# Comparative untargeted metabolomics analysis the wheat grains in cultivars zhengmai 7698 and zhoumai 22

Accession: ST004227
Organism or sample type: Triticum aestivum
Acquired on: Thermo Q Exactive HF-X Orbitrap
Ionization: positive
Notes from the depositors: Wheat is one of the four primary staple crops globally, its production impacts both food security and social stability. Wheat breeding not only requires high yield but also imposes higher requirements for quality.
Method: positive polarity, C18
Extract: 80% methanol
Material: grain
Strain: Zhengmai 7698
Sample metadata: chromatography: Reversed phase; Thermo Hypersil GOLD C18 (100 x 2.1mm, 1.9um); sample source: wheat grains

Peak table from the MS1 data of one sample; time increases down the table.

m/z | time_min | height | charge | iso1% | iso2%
243.2107 | 8.86 | 9.7e6 | 1 | 22 | -
513.3188 | 8.86 | 9.3e6 | 1 | 30 | -
482.3229 | 8.86 | 3.5e6 | - | - | -
429.3185 | 8.87 | 1.3e7 | 1 | 26 | -
531.2567 | 8.87 | 1.2e7 | 1 | 23 | -
463.3179 | 8.87 | 1.2e7 | - | - | -
467.3500 | 8.87 | 8.2e6 | 1 | 28 | -
441.3359 | 8.87 | 7.0e6 | 1 | 32 | -
504.3057 | 8.87 | 4.9e6 | - | - | -
413.3023 | 8.87 | 3.7e6 | - | - | -
794.6105 | 8.88 | 2.6e7 | 1 | 51 | -
613.4069 | 8.88 | 1.9e7 | 1 | 37 | -
875.5564 | 8.88 | 1.7e7 | - | - | -
553.2976 | 8.88 | 1.2e7 | 1 | 27 | -
473.3444 | 8.88 | 9.6e6 | 1 | 27 | -
430.9135 | 8.88 | 6.9e6 | - | - | -
362.9261 | 8.88 | 5.6e6 | - | - | -
348.2870 | 8.89 | 2.0e7 | 1 | 27 | -
575.2828 | 8.89 | 9.2e6 | 1 | 34 | -
618.2268 | 8.89 | 4.5e6 | - | - | -
288.2296 | 8.90 | 2.1e7 | 1 | 19 | -
553.2558 | 8.90 | 1.4e7 | 1 | 35 | -
266.2476 | 8.90 | 5.6e6 | - | - | -
483.3448 | 8.90 | 4.0e6 | - | - | -
221.5833 | 8.90 | 3.8e6 | - | - | -
387.2051 | 8.91 | 2.3e7 | 1 | 18 | -
461.3020 | 8.91 | 1.1e7 | 1 | 31 | -
393.2220 | 8.91 | 8.6e6 | 1 | 24 | -
371.2282 | 8.91 | 5.0e6 | - | - | -
285.2421 | 8.92 | 2.1e7 | 1 | 22 | -
344.2169 | 8.92 | 1.3e7 | 1 | 23 | -
303.2524 | 8.92 | 8.0e6 | - | - | -
273.2215 | 8.92 | 7.1e6 | - | - | -
198.1852 | 8.92 | 6.7e6 | - | - | -
297.7237 | 8.92 | 5.4e6 | - | - | -
149.1324 | 8.92 | 4.5e6 | - | - | -
121.1012 | 8.92 | 3.6e6 | - | - | -
322.2235 | 8.92 | 3.5e6 | - | - | -
516.3058 | 8.93 | 2.1e7 | 1 | 25 | -
354.2491 | 8.93 | 6.7e6 | - | - | -
184.1696 | 8.93 | 6.2e6 | - | - | -
578.4748 | 8.93 | 6.2e6 | 1 | 32 | -
170.1539 | 8.93 | 5.8e6 | - | - | -
156.1383 | 8.93 | 5.4e6 | - | - | -
406.1871 | 8.93 | 5.2e6 | - | - | -
135.1167 | 8.93 | 4.9e6 | - | - | -
142.1225 | 8.93 | 4.2e6 | - | - | -
324.2209 | 8.93 | 3.7e6 | - | - | -
163.1480 | 8.93 | 3.6e6 | - | - | -
292.2033 | 8.93 | 3.3e6 | - | - | -
494.3236 | 8.94 | 1.9e7 | 1 | 27 | -
604.2915 | 8.94 | 1.3e7 | 1 | 34 | -
353.2682 | 8.94 | 1.2e7 | 1 | 23 | -
678.2969 | 8.94 | 7.5e6 | - | - | -
255.2451 | 8.94 | 7.0e6 | - | - | -
370.2260 | 8.94 | 5.9e6 | - | - | -
673.4346 | 8.94 | 5.3e6 | - | - | -
212.2009 | 8.94 | 5.3e6 | - | - | -
413.2657 | 8.94 | 4.9e6 | 1 | 29 | -
406.2668 | 8.94 | 4.7e6 | 2 | 59 | -
385.2435 | 8.94 | 4.6e6 | - | - | -
538.3886 | 8.94 | 4.2e6 | 2 | 46 | -
537.3818 | 8.94 | 4.1e6 | 2 | 69 | -
746.2829 | 8.94 | 3.9e6 | - | - | -
128.1070 | 8.94 | 3.8e6 | - | - | -
726.2176 | 8.94 | 3.3e6 | - | - | -
590.2439 | 8.95 | 1.4e7 | 1 | 24 | -
516.2386 | 8.95 | 1.1e7 | - | - | -
460.2818 | 8.95 | 9.1e6 | 1 | 32 | -
619.3092 | 8.95 | 5.7e6 | - | - | -
518.2901 | 8.95 | 5.2e6 | 2 | 63 | -
740.2668 | 8.95 | 4.4e6 | - | - | -
497.2656 | 8.95 | 3.9e6 | - | - | -
319.1945 | 8.95 | 3.3e6 | - | - | -
483.2478 | 8.96 | 2.6e7 | 1 | 27 | -
658.2306 | 8.96 | 1.0e7 | 1 | 28 | -
1301.9008 | 8.96 | 8.6e6 | 1 | 89 | 80
473.1970 | 8.96 | 8.2e6 | - | - | -
584.2264 | 8.96 | 6.2e6 | - | - | -
221.5874 | 8.96 | 5.4e6 | - | - | -
487.2126 | 8.96 | 5.2e6 | - | - | -
558.2952 | 8.96 | 4.9e6 | - | - | -
1281.8374 | 8.96 | 4.8e6 | 1 | 88 | 52
649.4045 | 8.96 | 4.4e6 | - | - | -
439.2215 | 8.96 | 4.3e6 | - | - | -
672.2789 | 8.96 | 3.9e6 | - | - | -
459.3464 | 8.96 | 3.7e6 | - | - | -
999.5397 | 8.96 | 3.7e6 | - | - | -
258.6233 | 8.97 | 1.3e7 | - | - | -
619.2849 | 8.97 | 7.0e6 | 1 | 43 | -
641.2666 | 8.97 | 5.1e6 | - | - | -
1041.5876 | 8.97 | 4.9e6 | - | - | -
693.4753 | 8.97 | 3.5e6 | - | - | -
673.9375 | 8.97 | 3.4e6 | 2 | 121 | -
374.3026 | 8.98 | 1.7e7 | 1 | 31 | -
809.5758 | 8.98 | 7.4e6 | - | - | -
1323.8923 | 8.98 | 5.6e6 | 1 | 62 | 66
443.3514 | 8.98 | 4.9e6 | - | - | -
516.7882 | 8.98 | 4.2e6 | - | - | -
392.3131 | 8.98 | 3.7e6 | - | - | -
